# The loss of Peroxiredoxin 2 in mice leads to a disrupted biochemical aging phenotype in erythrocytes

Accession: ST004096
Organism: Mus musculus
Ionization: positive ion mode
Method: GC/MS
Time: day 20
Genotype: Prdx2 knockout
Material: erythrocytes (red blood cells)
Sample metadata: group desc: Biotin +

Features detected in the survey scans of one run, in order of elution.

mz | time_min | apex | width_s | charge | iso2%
249.0 | 15.26 | 6.7e4 | 3 | - | -
280.3 | 15.27 | 8.1e4 | 2 | - | -
251.1 | 15.27 | 7.2e4 | 1 | - | -
132.6 | 15.28 | 1.0e5 | 3 | - | -
71.8 | 15.28 | 7.4e4 | 5 | - | -
59.1 | 15.29 | 6.8e4 | 4 | - | -
268.6 | 15.29 | 6.4e4 | 2 | - | -
145.1 | 15.30 | 6.6e4 | 3 | - | -
204.5 | 15.31 | 8.0e4 | 1 | - | -
203.7 | 15.31 | 7.7e4 | 2 | - | -
129.3 | 15.31 | 6.4e4 | 1 | - | -
57.2 | 15.31 | 6.0e4 | 1 | - | -
251.0 | 15.31 | 8.6e4 | 2 | - | -
163.2 | 15.31 | 6.0e4 | 2 | - | -
205.2 | 15.32 | 1.5e5 | 7 | - | -
249.1 | 15.32 | 9.6e4 | 4 | - | -
149.1 | 15.33 | 9.8e4 | 6 | - | -
325.4 | 15.33 | 7.1e4 | 3 | - | -
190.8 | 15.34 | 2.1e5 | 2 | - | -
72.4 | 15.34 | 1.9e5 | 1 | - | -
253.0 | 15.34 | 6.1e4 | 2 | - | -
343.2 | 15.34 | 1.1e5 | 2 | - | -
131.3 | 15.34 | 8.1e4 | 3 | - | -
280.2 | 15.35 | 1.1e5 | 2 | - | -
268.2 | 15.35 | 7.3e4 | 2 | - | -
251.0 | 15.35 | 7.7e4 | 2 | - | -
266.2 | 15.36 | 8.9e4 | 3 | - | -
284.2 | 15.36 | 5.8e4 | 3 | - | -
145.8 | 15.36 | 6.4e4 | 3 | - | -
132.2 | 15.36 | 6.0e4 | 2 | - | -
194.2 | 15.36 | 5.7e4 | 3 | - | -
72.5 | 15.36 | 2.5e5 | 2 | - | -
325.0 | 15.36 | 1.6e5 | 4 | - | -
96.7 | 15.36 | 1.1e5 | 2 | - | -
211.1 | 15.36 | 6.4e4 | 1 | 1 | -
313.0 | 15.36 | 6.1e4 | 2 | - | -
204.9 | 15.37 | 1.2e5 | 2 | - | -
356.1 | 15.37 | 6.7e4 | 2 | - | -
135.0 | 15.37 | 1.1e5 | 4 | - | -
161.1 | 15.38 | 6.8e4 | 2 | - | -
429.4 | 15.38 | 1.0e5 | 3 | - | -
295.0 | 15.38 | 8.2e4 | 3 | - | -
78.2 | 15.38 | 6.4e4 | 2 | - | -
223.0 | 15.38 | 5.8e4 | 1 | - | -
146.4 | 15.39 | 1.3e5 | 3 | - | -
210.1 | 15.39 | 7.7e4 | 4 | - | -
95.3 | 15.39 | 9.7e4 | 4 | - | -
134.0 | 15.39 | 7.0e4 | 2 | - | -
219.1 | 15.39 | 6.9e4 | 2 | - | -
326.1 | 15.39 | 1.1e5 | 1 | - | -
163.1 | 15.39 | 8.0e4 | 2 | - | -
343.0 | 15.40 | 1.3e5 | 2 | - | -
268.3 | 15.40 | 6.7e4 | 2 | - | -
116.7 | 15.40 | 5.8e4 | 2 | - | -
268.1 | 15.40 | 9.1e4 | 2 | - | -
77.9 | 15.40 | 6.1e4 | 1 | - | -
148.1 | 15.41 | 1.2e5 | 7 | - | -
279.3 | 15.41 | 6.7e4 | 5 | - | -
206.2 | 15.41 | 2.5e5 | 6 | - | -
324.7 | 15.41 | 9.3e4 | 1 | - | -
119.1 | 15.41 | 8.2e4 | 2 | - | -
356.8 | 15.41 | 6.5e4 | 3 | - | -
132.0 | 15.41 | 6.1e4 | 1 | - | -
415.1 | 15.42 | 8.9e4 | 2 | - | -
179.2 | 15.42 | 6.6e4 | 2 | - | -
205.7 | 15.42 | 1.6e5 | 1 | - | -
429.1 | 15.44 | 1.7e5 | 2 | 1 | -
72.0 | 15.44 | 1.1e5 | 2 | - | -
87.1 | 15.44 | 5.9e4 | 2 | - | -
95.7 | 15.45 | 1.1e5 | 3 | - | -
340.1 | 15.45 | 1.1e5 | 2 | - | -
343.2 | 15.45 | 1.1e5 | 2 | - | -
146.3 | 15.45 | 1.3e5 | 2 | - | -
205.0 | 15.45 | 1.2e5 | 3 | - | -
119.0 | 15.45 | 9.2e4 | 7 | - | -
251.1 | 15.45 | 7.7e4 | 2 | - | -
77.1 | 15.46 | 1.1e5 | 2 | - | -
195.1 | 15.46 | 8.1e4 | 1 | - | -
176.6 | 15.47 | 9.4e4 | 1 | - | -
266.0 | 15.47 | 8.5e4 | 1 | - | -
135.1 | 15.47 | 8.4e4 | 5 | - | -
134.3 | 15.47 | 7.2e4 | 2 | - | -
131.3 | 15.47 | 7.5e4 | 4 | - | -
267.9 | 15.47 | 5.9e4 | 2 | - | -
357.3 | 15.47 | 5.7e4 | 2 | - | -
221.2 | 15.48 | 1.9e5 | 1 | 1 | 19
78.0 | 15.48 | 8.1e4 | 1 | - | -
279.7 | 15.48 | 7.0e4 | 2 | - | -
344.0 | 15.48 | 6.5e4 | 2 | - | -
489.3 | 15.48 | 6.2e4 | 2 | - | -
93.1 | 15.48 | 6.2e4 | 2 | - | -
401.0 | 15.48 | 6.1e4 | 2 | - | -
299.1 | 15.48 | 8.2e4 | 1 | 1 | -
190.3 | 15.48 | 7.9e4 | 2 | - | -
203.2 | 15.48 | 5.8e4 | 2 | - | -
269.2 | 15.49 | 6.0e4 | 2 | - | -
355.1 | 15.50 | 1.5e5 | 6 | - | -
265.0 | 15.50 | 1.2e5 | 7 | - | -
132.5 | 15.50 | 1.1e5 | 1 | - | -
328.2 | 15.50 | 6.6e4 | 1 | - | -
430.6 | 15.50 | 6.2e4 | 2 | - | -
205.0 | 15.51 | 1.3e5 | 1 | - | -
299.2 | 15.51 | 1.0e5 | 1 | - | -
250.9 | 15.51 | 8.3e4 | 1 | - | -
204.0 | 15.51 | 6.6e4 | 4 | - | -
204.5 | 15.51 | 8.7e4 | 5 | - | -
96.9 | 15.51 | 5.9e4 | 1 | - | -
329.0 | 15.52 | 6.8e4 | 2 | - | -
253.0 | 15.52 | 6.6e4 | 3 | - | -
97.1 | 15.52 | 6.0e4 | 7 | - | -
75.9 | 15.52 | 5.8e4 | 2 | - | -
220.9 | 15.53 | 1.2e5 | 3 | - | -
89.1 | 15.53 | 5.8e4 | 2 | - | -
324.8 | 15.53 | 1.1e5 | 2 | - | -
429.9 | 15.54 | 6.1e4 | 2 | - | -
146.5 | 15.55 | 1.3e5 | 2 | - | -
195.2 | 15.55 | 5.7e4 | 2 | - | -
326.9 | 15.56 | 1.1e5 | 1 | - | -
431.2 | 15.56 | 6.3e4 | 1 | - | -
131.3 | 15.56 | 6.3e4 | 2 | - | -
194.2 | 15.57 | 5.9e4 | 2 | - | -
146.0 | 15.57 | 6.1e4 | 2 | - | -
327.1 | 15.58 | 1.3e5 | 8 | - | -
415.1 | 15.58 | 1.1e5 | 2 | - | -
134.2 | 15.58 | 6.3e4 | 2 | - | -
265.3 | 15.58 | 8.8e4 | 2 | - | -
119.0 | 15.58 | 8.5e4 | 2 | - | -
339.7 | 15.58 | 6.9e4 | 2 | - | -
343.1 | 15.59 | 1.3e5 | 4 | - | -
344.2 | 15.60 | 6.2e4 | 1 | - | -
115.0 | 15.60 | 5.9e4 | 1 | - | -
119.2 | 15.60 | 6.4e4 | 2 | - | -
133.1 | 15.61 | 2.1e5 | 4 | - | -
204.1 | 15.61 | 8.3e4 | 2 | - | -
71.2 | 15.61 | 8.4e4 | 1 | - | -
162.9 | 15.61 | 7.2e4 | 4 | - | -
430.2 | 15.62 | 9.1e4 | 4 | - | -
340.2 | 15.62 | 8.8e4 | 2 | - | -
251.1 | 15.62 | 8.5e4 | 1 | - | -
326.4 | 15.62 | 6.8e4 | 2 | - | -
210.2 | 15.63 | 6.3e4 | 7 | - | -
88.8 | 15.63 | 5.7e4 | 1 | - | -
249.1 | 15.63 | 9.7e4 | 2 | - | -
354.6 | 15.63 | 7.0e4 | 2 | - | -
192.6 | 15.63 | 1.2e5 | 2 | - | -
190.1 | 15.63 | 6.5e4 | 2 | - | -
280.4 | 15.64 | 1.8e5 | 1 | - | -
203.4 | 15.64 | 7.9e4 | 3 | - | -
251.1 | 15.64 | 7.1e4 | 1 | - | -
326.0 | 15.64 | 9.8e4 | 4 | - | -
205.2 | 15.65 | 1.5e5 | 8 | - | -
204.3 | 15.65 | 7.5e4 | 3 | - | -
131.0 | 15.65 | 6.8e4 | 6 | - | -
429.1 | 15.65 | 1.9e5 | 13 | - | -
329.1 | 15.66 | 6.3e4 | 1 | - | -
327.0 | 15.66 | 1.2e5 | 2 | - | -
324.6 | 15.66 | 8.3e4 | 2 | - | -
77.1 | 15.66 | 8.9e4 | 2 | - | -
163.1 | 15.66 | 6.2e4 | 3 | - | -
96.9 | 15.66 | 5.7e4 | 8 | - | -
266.2 | 15.67 | 7.9e4 | 3 | - | -
132.6 | 15.68 | 1.8e5 | 2 | - | -
356.2 | 15.69 | 7.2e4 | 1 | - | -
280.4 | 15.69 | 1.1e5 | 2 | - | -
489.4 | 15.70 | 7.3e4 | 1 | - | -
328.1 | 15.70 | 6.1e4 | 3 | - | -
311.5 | 15.70 | 6.1e4 | 2 | - | -
431.2 | 15.70 | 5.8e4 | 3 | - | -
269.2 | 15.70 | 6.3e4 | 3 | - | -
205.7 | 15.71 | 2.0e5 | 2 | - | -
223.1 | 15.71 | 6.8e4 | 2 | - | -
283.0 | 15.72 | 1.0e5 | 2 | - | -
253.0 | 15.72 | 6.0e4 | 3 | - | -
355.1 | 15.73 | 1.8e5 | 4 | - | -
145.9 | 15.73 | 6.8e4 | 4 | - | -
72.2 | 15.73 | 1.9e5 | 2 | - | -
134.1 | 15.73 | 8.2e4 | 3 | - | -
132.3 | 15.73 | 8.1e4 | 5 | - | -
146.3 | 15.73 | 6.3e4 | 3 | - | -
135.1 | 15.74 | 1.1e5 | 1 | - | -
163.0 | 15.74 | 6.2e4 | 7 | - | -
55.1 | 15.74 | 6.2e4 | 4 | - | -
96.7 | 15.74 | 5.9e4 | 1 | - | -
428.5 | 15.75 | 7.7e4 | 2 | - | -
342.6 | 15.75 | 6.8e4 | 3 | - | -
268.0 | 15.75 | 8.1e4 | 1 | - | -
95.2 | 15.75 | 6.5e4 | 2 | - | -
205.5 | 15.75 | 1.5e5 | 3 | - | -
266.2 | 15.76 | 6.6e4 | 4 | - | -
176.2 | 15.76 | 6.7e4 | 3 | - | -
299.3 | 15.76 | 5.9e4 | 2 | 1 | -
326.4 | 15.77 | 6.8e4 | 2 | - | -
135.3 | 15.77 | 5.7e4 | 2 | - | -
401.1 | 15.77 | 6.6e4 | 3 | - | -
219.1 | 15.77 | 6.1e4 | 1 | - | -
205.2 | 15.78 | 1.4e5 | 5 | - | -
148.1 | 15.78 | 1.2e5 | 8 | - | -
248.9 | 15.78 | 1.0e5 | 3 | - | -
119.0 | 15.78 | 7.5e4 | 13 | - | -
195.1 | 15.78 | 6.8e4 | 3 | - | -
